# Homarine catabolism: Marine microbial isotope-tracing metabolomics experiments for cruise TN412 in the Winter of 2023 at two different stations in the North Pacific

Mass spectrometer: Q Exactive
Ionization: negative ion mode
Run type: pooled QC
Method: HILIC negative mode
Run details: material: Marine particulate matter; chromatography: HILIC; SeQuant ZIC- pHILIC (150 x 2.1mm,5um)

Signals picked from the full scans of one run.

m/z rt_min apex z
109.010 2.89 5.7e4 -
171.138 2.89 5.2e4 -
114.935 2.91 1.7e5 -
119.043 2.91 5.8e4 -
251.105 2.92 4.9e4 -
61.004 2.92 4.7e4 -
257.116 2.94 4.8e4 -
156.996 2.95 1.0e5 -
116.933 2.95 9.6e4 -
187.081 2.95 5.8e4 -
66.017 2.95 4.9e4 -
114.935 2.97 1.8e5 -
337.906 2.97 1.1e5 -
112.039 2.97 5.2e4 -
226.073 2.97 5.0e4 -
214.081 2.98 1.4e5 -
339.904 3.00 6.1e4 -
152.985 3.00 4.9e4 -
199.170 3.00 4.5e4 -
72.992 3.03 5.4e4 -
182.047 3.04 6.8e4 -
99.055 3.04 5.9e4 -
124.059 3.04 5.1e4 -
214.109 3.06 4.6e4 -
122.035 3.07 4.0e5 -
129.091 3.07 5.6e4 -
104.024 3.14 2.1e5 -
126.030 3.14 5.6e4 -
175.098 3.14 5.1e4 -
126.066 3.14 5.1e4 -
125.035 3.15 2.6e5 -
71.013 3.15 6.8e4 -
89.023 3.15 6.2e4 -
115.039 3.15 5.6e4 -
61.004 3.17 7.5e4 -
179.093 3.18 4.9e4 -
116.927 3.20 2.4e5 -
124.990 3.20 2.4e5 -
96.959 3.20 1.6e5 -
114.935 3.21 1.4e5 -
135.970 3.21 8.6e4 -
212.132 3.21 5.9e4 -
138.019 3.21 5.3e4 -
148.070 3.23 5.5e4 -
171.138 3.23 4.9e4 -
152.082 3.24 6.8e4 -
110.071 3.24 6.5e4 -
251.105 3.24 5.8e4 -
473.283 3.24 5.5e4 -
211.277 3.24 4.5e4 -
61.115 3.26 1.8e5 -
64.018 3.26 7.4e4 -
180.077 3.26 6.8e4 -
61.998 3.27 1.3e5 -
158.054 3.27 6.6e4 -
108.032 3.27 5.2e4 -
214.081 3.29 1.5e5 -
134.059 3.29 1.2e5 -
242.105 3.29 9.1e4 -
176.046 3.29 7.4e4 -
116.034 3.29 7.0e4 -
233.103 3.29 6.8e4 -
139.062 3.29 5.7e4 -
80.024 3.29 5.7e4 -
197.083 3.30 5.8e4 -
195.067 3.30 5.4e4 -
164.057 3.32 6.5e4 -
249.970 3.33 1.9e5 -
209.045 3.33 6.2e4 -
64.005 3.33 5.8e4 -
61.027 3.33 5.5e4 -
135.019 3.33 5.1e4 -
123.030 3.35 8.6e4 -
185.046 3.35 8.1e4 -
187.098 3.35 7.0e4 -
232.084 3.35 6.2e4 -
175.098 3.35 6.2e4 -
107.060 3.35 5.8e4 -
100.003 3.35 5.2e4 -
160.087 3.35 5.1e4 -
92.013 3.35 5.0e4 -
165.041 3.37 4.6e4 -
126.066 3.38 6.1e4 -
226.993 3.41 4.8e4 -
127.003 3.43 6.3e4 -
61.001 3.44 2.8e5 -
252.100 3.44 7.7e4 -
182.047 3.44 6.3e4 -
186.113 3.44 4.7e4 -
146.035 3.46 2.0e5 -
124.059 3.46 7.2e4 -
123.038 3.46 5.4e4 -
103.029 3.47 8.2e4 -
134.054 3.47 7.6e4 -
151.039 3.47 6.3e4 -
217.084 3.47 5.7e4 -
73.016 3.49 7.9e4 -
239.140 3.49 6.9e4 -
177.041 3.49 6.7e4 -
64.018 3.49 5.9e4 -
149.035 3.49 5.7e4 -
282.111 3.49 4.8e4 -
61.017 3.50 1.9e5 -
160.070 3.52 6.8e4 -
162.030 3.52 4.7e4 -
87.008 3.52 4.7e4 -
93.019 3.52 4.6e4 -
242.105 3.54 7.9e4 -
160.087 3.54 6.3e4 -
266.116 3.54 5.3e4 -
218.068 3.54 5.1e4 -
231.100 3.54 4.9e4 -
146.965 3.55 7.8e4 -
473.283 3.55 5.2e4 -
207.088 3.58 5.2e4 -
164.057 3.60 6.9e4 -
72.992 3.61 6.4e4 -
175.098 3.61 5.7e4 -
71.013 3.61 5.6e4 -
108.032 3.61 5.4e4 -
64.005 3.61 5.3e4 -
157.012 3.61 4.9e4 -
100.003 3.61 4.6e4 -
119.060 3.63 2.6e5 -
142.040 3.63 1.3e5 -
293.176 3.63 6.5e4 -
116.034 3.63 5.7e4 -
203.057 3.63 5.4e4 -
115.014 3.66 6.0e4 -
151.039 3.66 5.7e4 -
170.996 3.66 5.3e4 -
257.116 3.67 8.2e4 -
66.017 3.67 6.9e4 -
119.043 3.67 6.3e4 -
187.081 3.67 6.1e4 -
199.098 3.67 4.8e4 -
164.065 3.69 7.7e4 -
143.082 3.69 5.4e4 -
185.046 3.69 5.1e4 -
215.105 3.70 6.4e4 -
170.072 3.70 6.4e4 -
153.030 3.70 4.9e4 -
272.019 3.72 6.1e4 -
89.023 3.73 5.6e4 -
61.998 3.76 1.1e5 -
114.935 3.76 1.0e5 -
214.109 3.76 5.7e4 -
217.084 3.76 5.5e4 -
217.073 3.76 5.1e4 -
215.068 3.76 5.0e4 -
190.062 3.76 4.9e4 -
107.037 3.78 2.1e5 -
227.105 3.78 1.2e5 -
133.991 3.78 9.5e4 -
197.083 3.78 9.3e4 -
240.100 3.78 7.0e4 -
172.051 3.78 6.5e4 -
97.003 3.79 7.6e4 -
196.910 3.79 6.1e4 -
92.026 3.79 5.7e4 -
126.030 3.79 5.5e4 -
87.008 3.79 5.4e4 -
96.032 3.79 5.3e4 -
337.906 3.81 5.8e4 -
80.916 3.82 4.5e4 -
61.036 3.84 4.7e4 -
83.032 3.84 4.6e4 -
107.060 3.86 5.4e4 -
89.013 3.90 3.2e5 -
156.056 3.90 2.0e5 -
199.073 3.90 1.3e5 -
61.027 3.90 9.0e4 -
266.116 3.90 6.4e4 -
226.084 3.90 5.0e4 -
226.073 3.90 4.9e4 -
135.030 3.92 1.3e5 -
336.328 3.92 8.1e4 -
187.098 3.92 7.3e4 -
151.070 3.92 6.6e4 -
126.066 3.92 5.0e4 -
61.017 3.93 2.8e5 -
184.007 3.93 7.0e4 -
203.057 3.95 6.5e4 -
283.264 3.96 4.2e5 -
61.017 3.98 1.2e5 -
312.012 3.98 5.9e4 -
61.002 3.99 2.0e5 -
165.041 4.01 5.9e4 -
137.054 4.02 8.5e4 -
129.055 4.02 6.0e4 -
66.017 4.08 7.3e4 -
239.140 4.08 6.8e4 -
214.109 4.08 6.3e4 -
72.992 4.08 6.3e4 -
190.062 4.08 4.6e4 -
175.098 4.08 4.5e4 -
110.037 4.10 5.7e4 -
176.065 4.10 5.2e4 -
120.043 4.10 5.1e4 -
151.039 4.10 4.9e4 -
136.990 4.11 7.2e4 -
117.091 4.11 6.4e4 -
138.019 4.11 4.8e4 -
224.094 4.13 8.3e4 -
80.916 4.13 5.9e4 -
61.004 4.14 5.5e4 -
93.045 4.16 2.1e5 -
176.093 4.16 7.0e4 -
137.035 4.18 3.7e5 -
210.059 4.18 2.0e5 -
146.035 4.18 1.8e5 -
114.935 4.18 9.6e4 -
200.057 4.18 9.3e4 -
61.017 4.18 7.4e4 -
176.046 4.18 6.2e4 -
64.018 4.18 5.5e4 -
177.041 4.18 4.8e4 -
95.975 4.18 4.6e4 -
97.051 4.22 4.9e4 -
171.138 4.22 4.8e4 -
240.100 4.22 4.6e4 -
108.039 4.24 1.5e5 -
61.036 4.24 7.4e4 -
187.081 4.24 5.8e4 -
269.116 4.24 5.3e4 -
188.082 4.24 5.0e4 -
213.074 4.25 1.9e5 -
170.996 4.28 4.9e4 -
61.005 4.28 4.9e4 -
251.105 4.30 6.7e4 -
68.024 4.30 5.7e4 -
334.896 4.30 5.5e4 -
220.084 4.30 4.7e4 -
241.121 4.30 4.5e4 -
215.094 4.31 8.2e4 -
108.044 4.31 7.0e4 -
149.071 4.31 5.8e4 -
66.017 4.31 4.8e4 -
187.098 4.33 7.0e4 -
107.060 4.33 6.0e4 -
166.957 4.33 4.7e4 -
120.043 4.34 5.7e4 -
61.017 4.36 2.2e5 -
147.030 4.36 1.2e5 -
149.054 4.36 7.8e4 -
252.100 4.36 6.8e4 -
219.088 4.36 5.7e4 -
231.100 4.39 5.9e4 -
212.132 4.39 5.6e4 -
153.066 4.39 5.2e4 -
100.003 4.39 5.0e4 -
96.032 4.39 5.0e4 -
175.098 4.40 4.9e4 -
182.047 4.42 8.1e4 -
137.054 4.42 7.5e4 -
188.082 4.42 7.4e4 -
97.003 4.42 7.1e4 -
121.054 4.42 6.2e4 -
96.019 4.42 5.8e4 -
186.113 4.43 6.3e4 -
170.996 4.48 6.0e4 -
129.091 4.48 5.8e4 -
185.046 4.50 5.2e4 -
76.003 4.51 1.2e5 -
165.041 4.51 8.2e4 -
160.972 4.51 5.6e4 -
80.024 4.51 5.1e4 -
163.070 4.51 4.9e4 -
108.044 4.53 8.4e4 -
170.072 4.53 6.2e4 -
116.034 4.56 5.4e4 -
114.019 4.57 2.2e5 -
272.019 4.57 5.6e4 -
110.975 4.59 2.3e5 -
61.027 4.59 7.8e4 -
116.933 4.60 5.6e4 -
168.077 4.60 5.1e4 -
61.004 4.62 7.0e4 -
175.098 4.65 6.3e4 -
129.055 4.65 4.9e4 -
61.017 4.69 1.9e5 -
337.906 4.69 4.7e4 -
172.062 4.71 5.3e5 -
189.078 4.71 5.0e5 -
67.029 4.71 4.8e5 -
144.056 4.71 4.7e5 -
161.082 4.71 3.6e5 1
202.073 4.71 3.4e5 -
93.008 4.71 3.4e5 -
200.094 4.71 3.3e5 -
135.055 4.71 3.3e5 -
184.062 4.71 3.0e5 -
225.089 4.71 2.9e5 -
174.078 4.71 2.9e5 -
191.093 4.71 2.8e5 -
104.024 4.71 2.7e5 -
148.062 4.71 2.6e5 -
185.083 4.71 2.6e5 -
179.057 4.71 2.4e5 -
84.019 4.71 2.4e5 -
110.043 4.71 2.4e5 -
108.039 4.71 2.4e5 -
152.046 4.71 2.3e5 -
123.067 4.71 2.3e5 -
111.019 4.71 2.3e5 -
204.089 4.71 2.3e5 -
112.040 4.71 2.3e5 -
183.067 4.71 2.1e5 -
188.094 4.71 2.0e5 -
151.062 4.71 1.9e5 -
228.089 4.71 1.9e5 -
95.060 4.71 1.9e5 -
139.050 4.71 1.8e5 -
146.054 4.71 1.8e5 -
174.067 4.71 1.8e5 -
158.072 4.71 1.8e5 -
201.078 4.71 1.8e5 -
178.061 4.71 1.8e5 -
109.051 4.71 1.8e5 -
218.105 4.71 1.8e5 -
119.048 4.71 1.7e5 -
117.020 4.71 1.7e5 -
113.035 4.71 1.6e5 -
149.082 4.71 1.6e5 -
84.950 4.71 1.6e5 -
215.105 4.71 1.6e5 -
117.045 4.71 1.5e5 -
127.050 4.71 1.5e5 -
137.046 4.71 1.5e5 -
227.105 4.71 1.4e5 -
110.024 4.71 1.4e5 -
255.100 4.71 1.4e5 -
188.057 4.71 1.4e5 -
211.073 4.71 1.4e5 -
193.073 4.71 1.4e5 -
94.004 4.71 1.4e5 -
196.062 4.71 1.4e5 -
115.029 4.71 1.3e5 -
112.051 4.71 1.3e5 -
126.066 4.71 1.3e5 -
237.089 4.71 1.3e5 -
201.089 4.71 1.3e5 -
146.046 4.71 1.2e5 -
172.070 4.71 1.2e5 -
257.116 4.71 1.2e5 -
119.035 4.71 1.2e5 -
154.061 4.71 1.2e5 -
179.093 4.71 1.1e5 -
180.077 4.71 1.1e5 -
125.071 4.71 1.1e5 -
115.050 4.71 1.1e5 -
96.008 4.71 1.1e5 -
192.088 4.71 1.0e5 -
223.073 4.71 1.0e5 -
207.088 4.71 1.0e5 -
176.094 4.71 9.9e4 -
178.073 4.71 9.7e4 -
141.066 4.71 9.5e4 -
158.035 4.71 8.7e4 -
143.082 4.71 8.6e4 -
214.109 4.71 8.5e4 -
137.082 4.71 8.2e4 -
131.060 4.71 8.1e4 -
226.073 4.71 7.2e4 -
129.045 4.71 7.2e4 -
232.084 4.71 7.0e4 -
231.100 4.71 6.9e4 -
103.029 4.71 6.7e4 -
160.070 4.71 6.5e4 -
251.105 4.71 6.4e4 -
160.087 4.71 6.2e4 -
218.068 4.71 6.2e4 -
126.030 4.71 6.1e4 -
199.098 4.71 5.9e4 -
226.085 4.71 5.3e4 -
178.081 4.71 5.1e4 -
93.020 4.71 5.0e4 -
240.100 4.71 4.9e4 -
112.059 4.71 4.8e4 -
115.014 4.75 4.7e4 -
95.975 4.77 5.6e4 -
148.112 4.77 5.2e4 -
61.001 4.82 3.4e5 -
171.138 4.83 4.5e4 -
122.024 4.85 6.1e4 -
226.110 4.85 4.6e4 -
129.045 4.86 5.8e4 -
148.070 4.86 5.7e4 -
123.966 4.86 4.7e4 -
134.046 4.88 8.0e4 -
155.001 4.89 1.1e5 -
73.016 4.89 8.3e4 -
61.005 4.89 6.2e4 -
61.027 4.91 8.2e4 -
151.039 4.91 7.4e4 -
162.030 4.91 6.9e4 -
473.283 4.91 5.2e4 -
103.039 4.92 1.1e5 -
83.043 4.92 5.2e4 -
181.051 4.92 4.6e4 -
